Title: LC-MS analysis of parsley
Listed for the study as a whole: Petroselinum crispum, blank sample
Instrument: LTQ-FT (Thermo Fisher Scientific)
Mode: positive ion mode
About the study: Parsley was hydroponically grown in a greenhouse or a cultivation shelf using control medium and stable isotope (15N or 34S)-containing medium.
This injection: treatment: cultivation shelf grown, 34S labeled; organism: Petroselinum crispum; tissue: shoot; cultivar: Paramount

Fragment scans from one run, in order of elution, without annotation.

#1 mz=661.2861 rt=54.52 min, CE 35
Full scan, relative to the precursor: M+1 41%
| m/z | rel. int. |
|---|---|
| 287.156 | 14 |
| 394.485 | 14 |
| 414.395 | 11 |
| 465.057 | 13 |
| 507.270 | 16 |
| 538.193 | 48 |
| 539.368 | 100 |
| 575.540 | 15 |
| 582.754 | 10 |
| 603.319 | 12 |
| 612.365 | 26 |
| 629.596 | 18 |
| 630.248 | 41 |
| 643.306 | 65 |
| 644.315 | 80 |
| 646.743 | 17 |
| 648.126 | 13 |
| 653.048 | 15 |

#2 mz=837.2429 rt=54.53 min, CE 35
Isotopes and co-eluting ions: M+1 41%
| m/z | rel. int. |
|---|---|
| 258.094 | 6 |
| 286.072 | 11 |
| 287.112 | 1 |
| 301.110 | 94 |
| 302.109 | 6 |
| 343.262 | 1 |
| 463.141 | 10 |
| 505.144 | 4 |
| 531.178 | 2 |
| 549.174 | 100 |
| 550.122 | 10 |
| 571.278 | 1 |
| 589.206 | 8 |
| 590.332 | 2 |
| 751.247 | 3 |
| 819.278 | 4 |

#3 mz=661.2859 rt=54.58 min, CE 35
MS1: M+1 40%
| m/z | rel. int. |
|---|---|
| 373.206 | 2 |
| 506.314 | 10 |
| 508.350 | 1 |
| 521.275 | 1 |
| 538.168 | 100 |
| 611.417 | 9 |
| 617.465 | 1 |
| 628.543 | 3 |
| 629.369 | 8 |
| 642.678 | 3 |
| 643.323 | 23 |

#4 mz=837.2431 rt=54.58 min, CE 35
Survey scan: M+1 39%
| m/z | rel. int. |
|---|---|
| 258.132 | 6 |
| 286.046 | 11 |
| 301.186 | 99 |
| 343.189 | 3 |
| 463.153 | 13 |
| 505.230 | 5 |
| 531.141 | 2 |
| 549.172 | 100 |
| 571.276 | 2 |
| 589.225 | 8 |
| 751.229 | 3 |
| 818.609 | 1 |
| 819.346 | 3 |

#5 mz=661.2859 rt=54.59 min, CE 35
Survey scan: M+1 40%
| m/z | rel. int. |
|---|---|
| 506.302 | 8 |
| 507.267 | 26 |
| 508.556 | 15 |
| 538.182 | 94 |
| 539.325 | 100 |
| 583.740 | 11 |
| 595.721 | 7 |
| 599.777 | 13 |
| 602.210 | 9 |
| 611.299 | 34 |
| 612.401 | 30 |
| 617.330 | 8 |
| 620.197 | 8 |
| 629.448 | 16 |
| 630.218 | 42 |
| 643.320 | 35 |
| 644.355 | 81 |
| 645.061 | 11 |

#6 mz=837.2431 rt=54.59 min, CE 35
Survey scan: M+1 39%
| m/z | rel. int. |
|---|---|
| 257.131 | 1 |
| 258.159 | 5 |
| 286.071 | 10 |
| 301.128 | 89 |
| 302.203 | 7 |
| 343.217 | 2 |
| 463.131 | 9 |
| 464.142 | 2 |
| 505.113 | 4 |
| 531.173 | 2 |
| 549.199 | 100 |
| 550.200 | 12 |
| 571.355 | 1 |
| 589.310 | 8 |
| 590.262 | 2 |
| 751.194 | 3 |
| 819.249 | 3 |

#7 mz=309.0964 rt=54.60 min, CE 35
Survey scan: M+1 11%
| m/z | rel. int. |
|---|---|
| 118.990 | 2 |
| 126.992 | 2 |
| 146.974 | 100 |
| 165.053 | 5 |
| 273.107 | 1 |
| 281.221 | 2 |
| 291.064 | 36 |

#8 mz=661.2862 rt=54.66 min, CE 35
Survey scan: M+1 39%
| m/z | rel. int. |
|---|---|
| 305.153 | 1 |
| 315.221 | 1 |
| 373.244 | 1 |
| 506.239 | 9 |
| 508.367 | 1 |
| 520.332 | 2 |
| 538.256 | 100 |
| 611.359 | 12 |
| 617.546 | 2 |
| 628.707 | 5 |
| 629.373 | 11 |
| 642.732 | 3 |
| 643.435 | 26 |

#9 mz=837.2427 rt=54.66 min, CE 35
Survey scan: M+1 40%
| m/z | rel. int. |
|---|---|
| 258.086 | 5 |
| 286.074 | 11 |
| 301.124 | 100 |
| 343.215 | 2 |
| 397.116 | 1 |
| 463.227 | 9 |
| 505.210 | 4 |
| 531.244 | 2 |
| 549.145 | 90 |
| 571.407 | 2 |
| 589.313 | 8 |
| 751.196 | 3 |
| 818.631 | 2 |
| 819.424 | 3 |

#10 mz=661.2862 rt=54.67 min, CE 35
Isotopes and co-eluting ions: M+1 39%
| m/z | rel. int. |
|---|---|
| 190.197 | 7 |
| 238.254 | 6 |
| 373.236 | 14 |
| 413.419 | 6 |
| 507.479 | 23 |
| 515.240 | 7 |
| 517.493 | 7 |
| 538.239 | 88 |
| 539.193 | 91 |
| 611.269 | 20 |
| 612.531 | 50 |
| 618.781 | 20 |
| 620.362 | 11 |
| 629.205 | 18 |
| 630.293 | 98 |
| 634.570 | 10 |
| 643.286 | 20 |
| 644.398 | 100 |

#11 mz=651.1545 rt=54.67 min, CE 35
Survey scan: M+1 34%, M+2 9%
| m/z | rel. int. |
|---|---|
| 271.112 | 100 |
| 272.099 | 13 |
| 403.235 | 2 |
| 433.108 | 5 |
| 475.147 | 4 |
| 501.245 | 1 |
| 519.134 | 58 |
| 520.237 | 14 |
| 565.159 | 5 |
| 566.220 | 1 |
| 607.171 | 1 |
| 633.258 | 2 |

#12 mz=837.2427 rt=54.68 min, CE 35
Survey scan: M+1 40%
| m/z | rel. int. |
|---|---|
| 258.148 | 6 |
| 286.104 | 11 |
| 287.139 | 2 |
| 301.139 | 98 |
| 302.055 | 13 |
| 343.217 | 3 |
| 463.124 | 9 |
| 505.106 | 5 |
| 531.311 | 2 |
| 549.164 | 100 |
| 550.185 | 20 |
| 571.288 | 2 |
| 589.254 | 7 |
| 590.304 | 3 |
| 591.241 | 1 |
| 751.289 | 2 |
| 819.251 | 5 |
| 820.344 | 1 |

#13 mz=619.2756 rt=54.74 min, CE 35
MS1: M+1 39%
| m/z | rel. int. |
|---|---|
| 228.096 | 22 |
| 242.144 | 10 |
| 243.183 | 8 |
| 255.263 | 11 |
| 256.244 | 11 |
| 258.288 | 20 |
| 273.238 | 64 |
| 281.233 | 8 |
| 283.183 | 8 |
| 299.177 | 25 |
| 303.275 | 14 |
| 315.234 | 37 |
| 317.130 | 44 |
| 471.356 | 21 |
| 557.441 | 8 |
| 583.400 | 36 |
| 600.544 | 15 |
| 601.413 | 100 |

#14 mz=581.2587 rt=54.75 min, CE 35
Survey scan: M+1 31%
| m/z | rel. int. |
|---|---|
| 173.183 | 11 |
| 184.958 | 10 |
| 225.111 | 13 |
| 243.053 | 36 |
| 261.059 | 27 |
| 283.167 | 9 |
| 289.117 | 10 |
| 401.393 | 9 |
| 404.922 | 67 |
| 419.324 | 10 |
| 434.354 | 36 |
| 435.310 | 10 |
| 515.185 | 14 |
| 535.283 | 11 |
| 536.439 | 23 |
| 537.405 | 29 |
| 553.447 | 15 |
| 563.161 | 100 |

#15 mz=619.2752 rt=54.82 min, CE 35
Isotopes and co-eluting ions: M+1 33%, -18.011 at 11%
| m/z | rel. int. |
|---|---|
| 196.071 | 7 |
| 211.090 | 6 |
| 226.165 | 6 |
| 228.120 | 18 |
| 242.072 | 12 |
| 255.144 | 9 |
| 256.139 | 7 |
| 258.125 | 15 |
| 273.137 | 62 |
| 281.228 | 8 |
| 283.236 | 8 |
| 299.174 | 21 |
| 303.161 | 13 |
| 315.240 | 30 |
| 317.280 | 29 |
| 471.281 | 17 |
| 583.435 | 31 |
| 601.247 | 100 |

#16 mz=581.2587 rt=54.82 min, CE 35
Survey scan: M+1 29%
| m/z | rel. int. |
|---|---|
| 242.951 | 31 |
| 251.202 | 15 |
| 261.135 | 33 |
| 271.117 | 16 |
| 333.218 | 14 |
| 373.078 | 30 |
| 387.089 | 22 |
| 405.081 | 78 |
| 417.307 | 23 |
| 434.409 | 65 |
| 527.068 | 15 |
| 535.237 | 37 |
| 536.393 | 44 |
| 537.394 | 53 |
| 538.517 | 18 |
| 545.222 | 61 |
| 562.411 | 63 |
| 563.303 | 100 |

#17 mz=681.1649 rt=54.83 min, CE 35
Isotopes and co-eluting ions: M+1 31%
| m/z | rel. int. |
|---|---|
| 258.111 | 2 |
| 286.096 | 8 |
| 301.126 | 100 |
| 343.234 | 1 |
| 432.736 | 2 |
| 463.177 | 6 |
| 505.159 | 3 |
| 549.243 | 51 |
| 595.188 | 7 |
| 637.212 | 1 |
| 648.221 | 2 |
| 662.560 | 4 |
| 663.492 | 1 |

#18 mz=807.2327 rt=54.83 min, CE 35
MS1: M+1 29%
| m/z | rel. int. |
|---|---|
| 235.235 | 2 |
| 253.167 | 6 |
| 271.068 | 100 |
| 289.124 | 17 |
| 295.177 | 3 |
| 433.096 | 6 |
| 475.227 | 2 |
| 501.258 | 2 |
| 519.132 | 87 |
| 559.310 | 13 |
| 589.428 | 1 |
| 643.776 | 1 |
| 721.268 | 2 |
| 763.531 | 2 |
| 771.345 | 1 |
| 774.349 | 3 |
| 788.383 | 5 |
| 789.432 | 3 |

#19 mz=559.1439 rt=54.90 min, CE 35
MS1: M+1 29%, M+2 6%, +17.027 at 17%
| m/z | rel. int. |
|---|---|
| 311.123 | 74 |
| 329.124 | 25 |
| 379.357 | 13 |
| 395.098 | 12 |
| 434.416 | 24 |
| 455.025 | 14 |
| 457.184 | 12 |
| 478.098 | 17 |
| 486.516 | 22 |
| 493.174 | 12 |
| 504.405 | 11 |
| 505.289 | 13 |
| 515.359 | 35 |
| 522.177 | 14 |
| 523.282 | 18 |
| 536.803 | 25 |
| 540.274 | 61 |
| 541.237 | 100 |

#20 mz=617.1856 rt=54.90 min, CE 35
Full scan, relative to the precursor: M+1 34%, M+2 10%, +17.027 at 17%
| m/z | rel. int. |
|---|---|
| 303.297 | 5 |
| 315.238 | 20 |
| 434.402 | 5 |
| 452.252 | 6 |
| 453.049 | 6 |
| 454.065 | 7 |
| 469.394 | 13 |
| 470.376 | 8 |
| 531.306 | 6 |
| 555.194 | 13 |
| 571.350 | 9 |
| 572.454 | 10 |
| 573.346 | 21 |
| 580.336 | 7 |
| 581.286 | 13 |
| 589.254 | 6 |
| 598.516 | 61 |
| 599.459 | 100 |

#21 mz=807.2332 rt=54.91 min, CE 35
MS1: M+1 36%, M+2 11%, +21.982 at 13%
| m/z | rel. int. |
|---|---|
| 235.076 | 2 |
| 253.107 | 8 |
| 271.084 | 100 |
| 289.120 | 25 |
| 433.173 | 9 |
| 475.087 | 3 |
| 501.235 | 2 |
| 519.125 | 90 |
| 520.315 | 1 |
| 541.385 | 1 |
| 559.266 | 21 |
| 581.806 | 1 |
| 597.712 | 1 |
| 675.144 | 1 |
| 775.325 | 1 |
| 788.393 | 1 |
| 789.224 | 6 |

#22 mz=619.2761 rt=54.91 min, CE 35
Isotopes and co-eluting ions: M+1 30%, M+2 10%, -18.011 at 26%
| m/z | rel. int. |
|---|---|
| 196.079 | 8 |
| 211.201 | 8 |
| 228.149 | 18 |
| 242.164 | 14 |
| 255.140 | 9 |
| 256.170 | 9 |
| 258.208 | 17 |
| 273.157 | 53 |
| 299.230 | 27 |
| 303.231 | 12 |
| 315.209 | 31 |
| 317.255 | 30 |
| 454.289 | 10 |
| 471.298 | 34 |
| 472.397 | 11 |
| 583.381 | 40 |
| 600.379 | 15 |
| 601.365 | 100 |

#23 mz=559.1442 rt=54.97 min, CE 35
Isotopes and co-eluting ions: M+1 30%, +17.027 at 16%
| m/z | rel. int. |
|---|---|
| 271.296 | 26 |
| 293.211 | 17 |
| 311.157 | 52 |
| 329.166 | 15 |
| 342.160 | 19 |
| 434.071 | 24 |
| 469.152 | 14 |
| 477.470 | 15 |
| 505.348 | 21 |
| 512.362 | 17 |
| 513.495 | 21 |
| 514.352 | 19 |
| 515.278 | 20 |
| 523.190 | 20 |
| 540.507 | 50 |
| 541.425 | 100 |
| 542.479 | 14 |
| 549.453 | 32 |

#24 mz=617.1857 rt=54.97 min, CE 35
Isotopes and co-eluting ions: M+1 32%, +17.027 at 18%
| m/z | rel. int. |
|---|---|
| 297.195 | 6 |
| 315.309 | 19 |
| 348.990 | 8 |
| 448.403 | 5 |
| 451.146 | 6 |
| 452.183 | 9 |
| 454.432 | 11 |
| 469.417 | 18 |
| 527.439 | 5 |
| 534.357 | 7 |
| 555.465 | 8 |
| 569.570 | 5 |
| 572.424 | 12 |
| 573.355 | 14 |
| 581.054 | 8 |
| 589.345 | 6 |
| 598.376 | 55 |
| 599.344 | 100 |

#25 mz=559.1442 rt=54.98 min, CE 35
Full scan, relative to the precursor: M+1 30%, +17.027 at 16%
| m/z | rel. int. |
|---|---|
| 271.162 | 46 |
| 311.119 | 25 |
| 312.096 | 22 |
| 407.454 | 13 |
| 425.955 | 15 |
| 434.417 | 17 |
| 435.256 | 13 |
| 471.742 | 19 |
| 478.304 | 13 |
| 492.463 | 13 |
| 498.187 | 12 |
| 504.130 | 21 |
| 514.460 | 36 |
| 515.333 | 26 |
| 531.440 | 17 |
| 541.321 | 100 |
| 542.356 | 83 |
| 543.445 | 17 |

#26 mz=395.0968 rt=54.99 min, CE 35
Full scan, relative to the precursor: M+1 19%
| m/z | rel. int. |
|---|---|
| 119.031 | 4 |
| 127.020 | 2 |
| 146.919 | 100 |
| 165.024 | 6 |
| 213.083 | 1 |
| 231.076 | 2 |
| 291.168 | 11 |
| 377.140 | 12 |

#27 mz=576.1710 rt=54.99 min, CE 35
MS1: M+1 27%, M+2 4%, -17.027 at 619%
| m/z | rel. int. |
|---|---|
| 273.231 | 2 |
| 393.331 | 2 |
| 395.094 | 100 |
| 403.228 | 2 |
| 409.301 | 2 |
| 417.182 | 2 |
| 431.994 | 2 |
| 435.879 | 2 |
| 452.759 | 2 |
| 486.962 | 2 |
| 531.295 | 4 |
| 539.255 | 5 |
| 544.195 | 2 |
| 553.359 | 3 |
| 557.380 | 22 |
| 558.524 | 47 |
| 559.192 | 7 |
| 566.841 | 3 |

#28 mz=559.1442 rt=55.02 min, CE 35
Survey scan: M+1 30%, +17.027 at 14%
| m/z | rel. int. |
|---|---|
| 271.230 | 27 |
| 311.279 | 36 |
| 367.451 | 27 |
| 395.407 | 21 |
| 422.321 | 15 |
| 434.215 | 38 |
| 454.429 | 22 |
| 485.498 | 14 |
| 511.335 | 21 |
| 512.465 | 15 |
| 513.704 | 16 |
| 514.500 | 16 |
| 515.394 | 21 |
| 523.261 | 22 |
| 530.437 | 34 |
| 540.313 | 17 |
| 541.359 | 100 |
| 542.648 | 44 |

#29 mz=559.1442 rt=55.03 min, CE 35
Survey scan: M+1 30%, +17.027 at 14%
| m/z | rel. int. |
|---|---|
| 271.176 | 13 |
| 311.106 | 49 |
| 314.998 | 10 |
| 329.238 | 19 |
| 381.448 | 16 |
| 395.256 | 20 |
| 396.309 | 27 |
| 397.318 | 23 |
| 409.043 | 11 |
| 434.359 | 57 |
| 435.202 | 13 |
| 462.435 | 14 |
| 523.221 | 17 |
| 529.441 | 17 |
| 531.453 | 10 |
| 532.250 | 20 |
| 541.175 | 100 |
| 542.351 | 54 |

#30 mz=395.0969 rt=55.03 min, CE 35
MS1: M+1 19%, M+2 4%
| m/z | rel. int. |
|---|---|
| 119.050 | 5 |
| 127.042 | 3 |
| 146.963 | 100 |
| 165.013 | 5 |
| 213.162 | 1 |
| 231.105 | 3 |
| 291.071 | 12 |
| 377.205 | 12 |

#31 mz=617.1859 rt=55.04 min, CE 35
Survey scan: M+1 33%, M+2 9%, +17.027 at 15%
| m/z | rel. int. |
|---|---|
| 271.268 | 20 |
| 297.248 | 9 |
| 303.238 | 12 |
| 315.133 | 33 |
| 349.055 | 6 |
| 395.220 | 7 |
| 435.006 | 9 |
| 452.223 | 15 |
| 454.367 | 19 |
| 469.268 | 7 |
| 531.046 | 8 |
| 571.573 | 10 |
| 572.733 | 17 |
| 573.434 | 12 |
| 581.412 | 12 |
| 589.439 | 12 |
| 598.454 | 52 |
| 599.371 | 100 |

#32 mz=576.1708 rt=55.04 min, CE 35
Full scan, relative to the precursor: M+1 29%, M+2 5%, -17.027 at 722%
| m/z | rel. int. |
|---|---|
| 164.919 | 6 |
| 221.229 | 5 |
| 249.273 | 5 |
| 350.140 | 11 |
| 390.239 | 9 |
| 395.093 | 100 |
| 410.299 | 5 |
| 411.078 | 7 |
| 412.311 | 9 |
| 457.254 | 11 |
| 494.893 | 11 |
| 501.101 | 6 |
| 503.892 | 6 |
| 531.268 | 19 |
| 539.309 | 7 |
| 548.462 | 10 |
| 557.402 | 23 |
| 558.589 | 76 |

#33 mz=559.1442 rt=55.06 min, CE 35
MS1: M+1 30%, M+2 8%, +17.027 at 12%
| m/z | rel. int. |
|---|---|
| 231.044 | 19 |
| 271.237 | 38 |
| 311.297 | 53 |
| 329.150 | 21 |
| 395.226 | 85 |
| 396.453 | 15 |
| 430.441 | 14 |
| 434.315 | 45 |
| 435.365 | 17 |
| 489.726 | 14 |
| 496.343 | 15 |
| 501.432 | 14 |
| 511.126 | 16 |
| 514.390 | 28 |
| 532.152 | 16 |
| 540.711 | 34 |
| 541.315 | 100 |
| 542.441 | 70 |

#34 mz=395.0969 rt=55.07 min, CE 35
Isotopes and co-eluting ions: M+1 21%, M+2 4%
| m/z | rel. int. |
|---|---|
| 118.925 | 4 |
| 127.041 | 3 |
| 146.947 | 100 |
| 165.059 | 4 |
| 231.103 | 3 |
| 291.143 | 12 |
| 377.125 | 11 |

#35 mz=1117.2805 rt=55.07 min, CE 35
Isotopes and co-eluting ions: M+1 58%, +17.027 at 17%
| m/z | rel. int. |
|---|---|
| 348.258 | 12 |
| 569.533 | 4 |
| 585.431 | 13 |
| 599.418 | 22 |
| 617.247 | 100 |
| 779.632 | 19 |
| 794.407 | 6 |
| 969.248 | 4 |
| 1012.118 | 26 |
| 1071.843 | 8 |

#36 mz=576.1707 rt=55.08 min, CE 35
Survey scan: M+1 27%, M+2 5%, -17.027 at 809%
| m/z | rel. int. |
|---|---|
| 359.065 | 1 |
| 395.110 | 100 |
| 557.311 | 4 |
| 557.955 | 6 |
| 558.676 | 42 |

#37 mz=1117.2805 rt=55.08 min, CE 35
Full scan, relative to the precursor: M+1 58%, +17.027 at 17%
| m/z | rel. int. |
|---|---|
| 341.128 | 22 |
| 379.403 | 15 |
| 458.956 | 23 |
| 483.187 | 16 |
| 557.349 | 16 |
| 567.470 | 26 |
| 584.900 | 22 |
| 585.712 | 21 |
| 599.407 | 49 |
| 600.240 | 60 |
| 617.518 | 100 |
| 618.294 | 85 |
| 749.439 | 41 |
| 790.723 | 24 |
| 826.490 | 20 |
| 905.609 | 21 |
| 1082.289 | 22 |
| 1099.733 | 16 |

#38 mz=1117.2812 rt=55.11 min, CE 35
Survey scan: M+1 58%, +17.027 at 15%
| m/z | rel. int. |
|---|---|
| 382.139 | 20 |
| 441.082 | 10 |
| 445.325 | 31 |
| 447.413 | 10 |
| 485.424 | 62 |
| 538.958 | 13 |
| 557.565 | 18 |
| 561.380 | 27 |
| 585.335 | 9 |
| 599.395 | 8 |
| 617.218 | 100 |
| 743.364 | 50 |
| 825.744 | 14 |
| 952.257 | 20 |
| 952.950 | 32 |
| 1049.504 | 42 |
| 1073.765 | 15 |
| 1080.806 | 27 |

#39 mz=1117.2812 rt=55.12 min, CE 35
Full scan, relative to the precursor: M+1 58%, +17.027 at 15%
| m/z | rel. int. |
|---|---|
| 447.487 | 23 |
| 449.308 | 27 |
| 491.208 | 20 |
| 503.567 | 30 |
| 520.474 | 31 |
| 585.457 | 32 |
| 599.414 | 95 |
| 600.484 | 46 |
| 617.319 | 92 |
| 618.238 | 100 |
| 661.873 | 22 |
| 827.259 | 33 |
| 898.345 | 40 |
| 929.623 | 48 |
| 983.262 | 39 |
| 1087.571 | 19 |
| 1101.067 | 55 |
| 1102.239 | 21 |

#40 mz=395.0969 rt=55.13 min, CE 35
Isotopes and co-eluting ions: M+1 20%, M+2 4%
| m/z | rel. int. |
|---|---|
| 118.953 | 4 |
| 119.999 | 2 |
| 127.018 | 4 |
| 146.951 | 100 |
| 147.987 | 51 |
| 165.110 | 4 |
| 166.025 | 2 |
| 212.883 | 2 |
| 231.084 | 2 |
| 232.150 | 2 |
| 291.096 | 9 |
| 292.165 | 11 |
| 377.169 | 7 |
| 378.122 | 13 |

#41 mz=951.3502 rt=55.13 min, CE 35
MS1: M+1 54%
| m/z | rel. int. |
|---|---|
| 271.072 | 31 |
| 313.101 | 2 |
| 349.100 | 1 |
| 379.228 | 1 |
| 433.135 | 6 |
| 475.176 | 2 |
| 501.216 | 2 |
| 519.104 | 100 |
| 561.273 | 1 |
| 667.072 | 1 |
| 685.579 | 4 |
| 703.386 | 5 |
| 757.107 | 1 |
| 758.160 | 3 |
| 915.413 | 1 |
| 932.816 | 2 |
| 933.504 | 7 |

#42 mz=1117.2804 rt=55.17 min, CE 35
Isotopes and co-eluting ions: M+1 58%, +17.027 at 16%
| m/z | rel. int. |
|---|---|
| 365.255 | 21 |
| 447.066 | 10 |
| 558.589 | 27 |
| 599.217 | 22 |
| 617.426 | 100 |
| 693.130 | 16 |
| 754.491 | 14 |
| 776.766 | 10 |
| 791.516 | 53 |
| 955.326 | 22 |
| 961.801 | 26 |
| 982.343 | 31 |
| 994.265 | 13 |
| 1030.654 | 34 |
| 1055.542 | 30 |
| 1072.957 | 36 |
| 1073.862 | 47 |
| 1099.354 | 69 |

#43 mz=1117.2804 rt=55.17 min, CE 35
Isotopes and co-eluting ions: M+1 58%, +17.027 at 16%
| m/z | rel. int. |
|---|---|
| 341.337 | 13 |
| 491.036 | 12 |
| 519.822 | 9 |
| 585.137 | 11 |
| 587.171 | 11 |
| 599.259 | 28 |
| 600.267 | 18 |
| 617.237 | 84 |
| 618.392 | 100 |
| 709.524 | 9 |
| 809.534 | 6 |
| 821.089 | 14 |
| 851.610 | 12 |
| 947.416 | 25 |
| 1014.749 | 45 |
| 1067.873 | 10 |
| 1073.535 | 17 |
| 1099.187 | 8 |

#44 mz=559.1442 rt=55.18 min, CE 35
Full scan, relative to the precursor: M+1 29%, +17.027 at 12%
| m/z | rel. int. |
|---|---|
| 323.298 | 11 |
| 381.441 | 15 |
| 395.066 | 100 |
| 397.161 | 15 |
| 438.378 | 16 |
| 457.226 | 14 |
| 458.716 | 19 |
| 479.459 | 14 |
| 483.782 | 13 |
| 487.447 | 14 |
| 517.349 | 20 |
| 539.468 | 16 |
| 542.912 | 59 |
| 543.521 | 37 |
| 544.139 | 12 |
| 545.187 | 25 |
| 546.561 | 24 |
| 551.210 | 15 |

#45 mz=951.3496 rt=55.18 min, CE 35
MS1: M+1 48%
| m/z | rel. int. |
|---|---|
| 271.131 | 33 |
| 313.114 | 2 |
| 349.028 | 2 |
| 433.197 | 6 |
| 475.125 | 2 |
| 501.172 | 2 |
| 519.155 | 100 |
| 561.208 | 1 |
| 667.390 | 2 |
| 685.423 | 7 |
| 703.265 | 8 |
| 758.243 | 2 |
| 915.431 | 2 |
| 932.651 | 1 |
| 933.447 | 6 |

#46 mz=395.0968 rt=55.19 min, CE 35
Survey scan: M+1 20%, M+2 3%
| m/z | rel. int. |
|---|---|
| 118.963 | 4 |
| 126.938 | 3 |
| 146.952 | 100 |
| 148.041 | 22 |
| 165.040 | 4 |
| 165.942 | 1 |
| 212.912 | 2 |
| 231.117 | 2 |
| 291.089 | 11 |
| 292.099 | 6 |
| 377.142 | 10 |
| 378.217 | 7 |

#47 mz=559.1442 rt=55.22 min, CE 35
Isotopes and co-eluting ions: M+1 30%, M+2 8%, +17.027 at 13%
| m/z | rel. int. |
|---|---|
| 351.429 | 14 |
| 378.180 | 12 |
| 395.036 | 100 |
| 395.993 | 12 |
| 398.456 | 12 |
| 414.131 | 13 |
| 430.327 | 20 |
| 441.087 | 15 |
| 475.127 | 23 |
| 479.207 | 12 |
| 495.152 | 23 |
| 517.023 | 70 |
| 525.217 | 24 |
| 537.237 | 23 |
| 539.240 | 13 |
| 542.541 | 35 |
| 543.389 | 47 |
| 544.014 | 15 |

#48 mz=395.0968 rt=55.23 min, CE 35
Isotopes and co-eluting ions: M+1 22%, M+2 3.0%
| m/z | rel. int. |
|---|---|
| 119.000 | 4 |
| 120.025 | 1 |
| 126.953 | 4 |
| 146.950 | 100 |
| 148.002 | 36 |
| 165.000 | 3 |
| 166.045 | 1 |
| 213.001 | 1 |
| 231.034 | 2 |
| 232.053 | 1 |
| 291.135 | 9 |
| 292.155 | 7 |
| 377.155 | 9 |
| 378.171 | 10 |

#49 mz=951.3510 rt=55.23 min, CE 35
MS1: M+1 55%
| m/z | rel. int. |
|---|---|
| 271.065 | 31 |
| 313.241 | 3 |
| 349.196 | 2 |
| 367.316 | 1 |
| 433.095 | 8 |
| 475.183 | 3 |
| 501.261 | 1 |
| 519.194 | 100 |
| 561.152 | 1 |
| 667.473 | 2 |
| 685.411 | 5 |
| 703.295 | 7 |
| 758.006 | 2 |
| 915.198 | 2 |
| 932.601 | 2 |
| 933.401 | 10 |

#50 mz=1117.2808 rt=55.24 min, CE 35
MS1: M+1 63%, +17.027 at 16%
| m/z | rel. int. |
|---|---|
| 433.191 | 8 |
| 470.941 | 7 |
| 510.475 | 8 |
| 559.246 | 19 |
| 588.457 | 16 |
| 593.584 | 10 |
| 599.319 | 34 |
| 617.132 | 35 |
| 618.185 | 100 |
| 619.350 | 11 |
| 693.568 | 22 |
| 788.572 | 26 |
| 956.560 | 10 |
| 1030.668 | 13 |
| 1072.566 | 6 |
| 1075.516 | 11 |
| 1095.262 | 6 |
| 1101.515 | 6 |

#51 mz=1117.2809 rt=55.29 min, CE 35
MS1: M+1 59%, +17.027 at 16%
| m/z | rel. int. |
|---|---|
| 373.269 | 4 |
| 449.171 | 13 |
| 503.580 | 6 |
| 585.423 | 8 |
| 609.285 | 10 |
| 617.112 | 40 |
| 618.235 | 100 |
| 619.142 | 29 |
| 661.611 | 6 |
| 678.335 | 10 |
| 857.555 | 5 |
| 948.155 | 10 |
| 979.319 | 10 |
| 983.682 | 11 |
| 1031.463 | 10 |
| 1032.254 | 11 |
| 1075.465 | 9 |
| 1100.342 | 48 |

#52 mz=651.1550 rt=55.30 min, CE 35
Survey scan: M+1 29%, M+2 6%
| m/z | rel. int. |
|---|---|
| 271.074 | 100 |
| 403.167 | 2 |
| 433.078 | 5 |
| 475.271 | 3 |
| 501.241 | 1 |
| 519.210 | 63 |
| 565.090 | 6 |
| 633.230 | 2 |

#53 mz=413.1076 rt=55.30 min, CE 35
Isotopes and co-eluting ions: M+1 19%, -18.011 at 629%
| m/z | rel. int. |
|---|---|
| 147.028 | 2 |
| 165.053 | 1 |
| 377.069 | 1 |
| 395.097 | 100 |

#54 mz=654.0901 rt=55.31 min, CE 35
| m/z | rel. int. |
|---|---|
| 271.027 | 100 |
| 272.095 | 72 |
| 273.175 | 73 |
| 274.199 | 5 |
| 404.029 | 4 |
| 433.228 | 4 |
| 444.106 | 4 |
| 477.310 | 8 |
| 519.156 | 17 |
| 520.329 | 29 |
| 521.191 | 98 |
| 522.179 | 15 |
| 563.913 | 5 |
| 567.126 | 15 |
| 590.025 | 8 |
| 608.079 | 22 |
| 635.273 | 13 |
| 636.370 | 8 |

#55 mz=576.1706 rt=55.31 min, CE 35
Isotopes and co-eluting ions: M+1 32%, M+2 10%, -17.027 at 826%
| m/z | rel. int. |
|---|---|
| 318.679 | 10 |
| 327.651 | 13 |
| 394.983 | 100 |
| 395.858 | 8 |
| 411.440 | 6 |
| 412.403 | 9 |
| 418.421 | 8 |
| 424.306 | 14 |
| 515.840 | 10 |
| 531.381 | 11 |
| 534.392 | 7 |
| 541.235 | 10 |
| 544.414 | 7 |
| 545.292 | 5 |
| 547.563 | 10 |
| 558.558 | 70 |
| 559.545 | 47 |
| 560.853 | 7 |

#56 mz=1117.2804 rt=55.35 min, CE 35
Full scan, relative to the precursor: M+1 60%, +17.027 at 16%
| m/z | rel. int. |
|---|---|
| 435.331 | 20 |
| 558.299 | 17 |
| 560.012 | 39 |
| 571.986 | 18 |
| 617.212 | 46 |
| 618.403 | 100 |
| 619.226 | 75 |
| 847.746 | 19 |
| 895.524 | 12 |
| 908.779 | 19 |
| 918.443 | 30 |
| 957.618 | 14 |
| 968.227 | 23 |
| 999.522 | 24 |
| 1003.464 | 12 |
| 1061.132 | 31 |
| 1074.116 | 14 |
| 1100.297 | 26 |

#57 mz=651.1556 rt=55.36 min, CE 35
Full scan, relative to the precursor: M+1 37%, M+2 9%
| m/z | rel. int. |
|---|---|
| 271.081 | 100 |
| 403.133 | 2 |
| 433.107 | 4 |
| 475.147 | 4 |
| 501.196 | 1 |
| 519.126 | 60 |
| 565.220 | 6 |
| 607.211 | 1 |
| 633.314 | 1 |

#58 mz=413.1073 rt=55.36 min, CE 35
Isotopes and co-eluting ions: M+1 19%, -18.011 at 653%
| m/z | rel. int. |
|---|---|
| 147.062 | 2 |
| 165.100 | 2 |
| 377.165 | 1 |
| 395.104 | 100 |

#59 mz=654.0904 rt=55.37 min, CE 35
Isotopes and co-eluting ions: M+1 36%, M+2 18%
| m/z | rel. int. |
|---|---|
| 271.098 | 94 |
| 272.071 | 70 |
| 273.088 | 64 |
| 274.205 | 6 |
| 434.410 | 4 |
| 435.195 | 6 |
| 477.274 | 6 |
| 519.172 | 23 |
| 520.178 | 24 |
| 521.130 | 100 |
| 522.110 | 15 |
| 566.492 | 3 |
| 567.140 | 12 |
| 590.149 | 7 |
| 608.037 | 19 |
| 608.992 | 3 |
| 635.258 | 10 |
| 636.317 | 8 |

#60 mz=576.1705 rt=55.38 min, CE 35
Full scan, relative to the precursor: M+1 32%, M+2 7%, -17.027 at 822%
| m/z | rel. int. |
|---|---|
| 275.195 | 8 |
| 301.354 | 12 |
| 317.185 | 6 |
| 332.047 | 7 |
| 379.321 | 9 |
| 385.410 | 8 |
| 395.137 | 100 |
| 396.100 | 22 |
| 456.698 | 8 |
| 503.166 | 10 |
| 514.579 | 11 |
| 533.786 | 10 |
| 540.334 | 9 |
| 545.732 | 15 |
| 551.532 | 7 |
| 558.432 | 34 |
| 559.230 | 46 |
| 560.253 | 13 |

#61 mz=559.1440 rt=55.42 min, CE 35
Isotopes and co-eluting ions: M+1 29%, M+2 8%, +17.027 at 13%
| m/z | rel. int. |
|---|---|
| 231.185 | 22 |
| 254.774 | 32 |
| 291.286 | 21 |
| 293.143 | 20 |
| 346.093 | 20 |
| 371.274 | 16 |
| 392.484 | 19 |
| 395.245 | 16 |
| 425.324 | 17 |
| 485.568 | 16 |
| 488.430 | 20 |
| 514.590 | 27 |
| 515.423 | 32 |
| 522.764 | 22 |
| 531.309 | 38 |
| 538.960 | 16 |
| 540.236 | 100 |
| 541.206 | 49 |

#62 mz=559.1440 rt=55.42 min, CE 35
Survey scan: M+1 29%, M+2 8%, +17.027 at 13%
| m/z | rel. int. |
|---|---|
| 198.950 | 11 |
| 271.005 | 12 |
| 294.073 | 15 |
| 395.141 | 20 |
| 396.204 | 17 |
| 430.804 | 11 |
| 431.450 | 12 |
| 455.285 | 12 |
| 462.472 | 10 |
| 469.364 | 15 |
| 499.956 | 17 |
| 514.490 | 14 |
| 515.380 | 16 |
| 523.255 | 16 |
| 532.444 | 15 |
| 541.172 | 100 |
| 542.320 | 59 |
| 551.161 | 13 |

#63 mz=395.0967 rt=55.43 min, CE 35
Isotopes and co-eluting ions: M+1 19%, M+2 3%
| m/z | rel. int. |
|---|---|
| 118.957 | 5 |
| 127.017 | 3 |
| 146.946 | 100 |
| 164.945 | 5 |
| 212.976 | 2 |
| 231.065 | 3 |
| 291.077 | 12 |
| 377.235 | 14 |

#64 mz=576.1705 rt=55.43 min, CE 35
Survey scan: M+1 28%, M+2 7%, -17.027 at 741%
| m/z | rel. int. |
|---|---|
| 231.217 | 2 |
| 273.093 | 1 |
| 316.968 | 1 |
| 327.162 | 1 |
| 359.102 | 1 |
| 395.038 | 100 |
| 410.214 | 4 |
| 413.324 | 2 |
| 501.293 | 3 |
| 505.618 | 2 |
| 529.190 | 2 |
| 531.241 | 2 |
| 532.428 | 2 |
| 539.157 | 1 |
| 548.341 | 2 |
| 557.410 | 13 |
| 558.597 | 47 |

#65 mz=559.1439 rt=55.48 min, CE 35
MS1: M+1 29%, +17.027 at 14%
| m/z | rel. int. |
|---|---|
| 292.805 | 29 |
| 300.761 | 12 |
| 311.303 | 14 |
| 367.146 | 20 |
| 378.999 | 13 |
| 395.169 | 32 |
| 443.354 | 15 |
| 496.405 | 16 |
| 499.266 | 27 |
| 513.258 | 23 |
| 514.348 | 27 |
| 515.319 | 33 |
| 522.903 | 28 |
| 528.251 | 16 |
| 540.335 | 99 |
| 541.325 | 100 |
| 542.432 | 14 |
| 549.687 | 32 |

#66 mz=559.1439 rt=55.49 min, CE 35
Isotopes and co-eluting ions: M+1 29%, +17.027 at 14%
| m/z | rel. int. |
|---|---|
| 293.355 | 19 |
| 312.315 | 23 |
| 395.419 | 20 |
| 396.077 | 41 |
| 431.407 | 28 |
| 455.095 | 16 |
| 463.345 | 20 |
| 485.497 | 26 |
| 513.489 | 22 |
| 515.405 | 33 |
| 519.339 | 26 |
| 523.091 | 20 |
| 524.292 | 33 |
| 532.299 | 42 |
| 541.359 | 100 |
| 542.392 | 41 |
| 543.170 | 24 |
| 551.325 | 20 |

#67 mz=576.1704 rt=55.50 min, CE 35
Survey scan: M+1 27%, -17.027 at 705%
| m/z | rel. int. |
|---|---|
| 273.104 | 1 |
| 309.350 | 1 |
| 358.952 | 1 |
| 377.229 | 1 |
| 395.073 | 100 |
| 410.217 | 5 |
| 433.427 | 1 |
| 447.307 | 1 |
| 494.367 | 1 |
| 496.160 | 1 |
| 501.416 | 1 |
| 531.283 | 2 |
| 540.695 | 3 |
| 557.305 | 10 |
| 557.982 | 7 |
| 558.613 | 49 |

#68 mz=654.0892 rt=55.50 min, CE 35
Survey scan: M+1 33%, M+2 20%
| m/z | rel. int. |
|---|---|
| 271.103 | 100 |
| 272.078 | 74 |
| 273.074 | 60 |
| 274.046 | 7 |
| 434.188 | 5 |
| 435.074 | 3 |
| 476.195 | 5 |
| 477.320 | 9 |
| 503.311 | 6 |
| 519.298 | 16 |
| 520.382 | 41 |
| 521.202 | 91 |
| 522.230 | 17 |
| 567.165 | 6 |
| 608.067 | 10 |
| 609.498 | 8 |
| 635.370 | 13 |
| 636.306 | 6 |

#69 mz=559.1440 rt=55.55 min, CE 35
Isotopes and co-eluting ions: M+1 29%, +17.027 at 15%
| m/z | rel. int. |
|---|---|
| 293.167 | 23 |
| 310.308 | 39 |
| 311.280 | 11 |
| 367.195 | 22 |
| 385.326 | 22 |
| 387.242 | 11 |
| 411.180 | 10 |
| 414.313 | 12 |
| 429.303 | 11 |
| 501.346 | 10 |
| 513.135 | 19 |
| 515.362 | 15 |
| 522.480 | 15 |
| 523.146 | 16 |
| 526.135 | 21 |
| 527.199 | 24 |
| 540.223 | 93 |
| 541.379 | 100 |

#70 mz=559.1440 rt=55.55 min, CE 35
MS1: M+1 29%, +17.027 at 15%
| m/z | rel. int. |
|---|---|
| 251.209 | 26 |
| 293.210 | 25 |
| 311.189 | 46 |
| 315.321 | 20 |
| 340.173 | 30 |
| 379.295 | 41 |
| 395.115 | 35 |
| 417.959 | 19 |
| 431.263 | 20 |
| 498.566 | 24 |
| 499.376 | 20 |
| 514.297 | 22 |
| 515.337 | 46 |
| 516.577 | 20 |
| 524.972 | 30 |
| 541.065 | 100 |
| 542.398 | 68 |
| 544.305 | 28 |

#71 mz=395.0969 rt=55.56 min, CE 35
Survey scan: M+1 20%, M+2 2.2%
| m/z | rel. int. |
|---|---|
| 118.991 | 4 |
| 126.950 | 2 |
| 147.049 | 100 |
| 165.050 | 5 |
| 213.097 | 1 |
| 231.105 | 4 |
| 291.166 | 11 |
| 377.093 | 14 |

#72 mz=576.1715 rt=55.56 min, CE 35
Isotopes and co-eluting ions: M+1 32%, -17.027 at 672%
| m/z | rel. int. |
|---|---|
| 231.100 | 3 |
| 359.146 | 2 |
| 395.081 | 100 |
| 395.698 | 2 |
| 410.332 | 9 |
| 411.301 | 2 |
| 451.169 | 2 |
| 489.939 | 2 |
| 505.249 | 2 |
| 513.666 | 2 |
| 522.600 | 2 |
| 524.242 | 2 |
| 531.590 | 2 |
| 539.656 | 2 |
| 540.527 | 3 |
| 547.247 | 2 |
| 557.505 | 19 |
| 558.566 | 67 |

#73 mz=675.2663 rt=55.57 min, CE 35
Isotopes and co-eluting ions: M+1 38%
| m/z | rel. int. |
|---|---|
| 492.343 | 9 |
| 504.242 | 1 |
| 625.355 | 4 |
| 639.472 | 6 |
| 643.407 | 3 |
| 657.308 | 100 |

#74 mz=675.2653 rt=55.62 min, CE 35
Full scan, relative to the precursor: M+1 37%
| m/z | rel. int. |
|---|---|
| 492.335 | 10 |
| 504.171 | 1 |
| 625.333 | 5 |
| 639.457 | 7 |
| 643.207 | 5 |
| 657.321 | 100 |
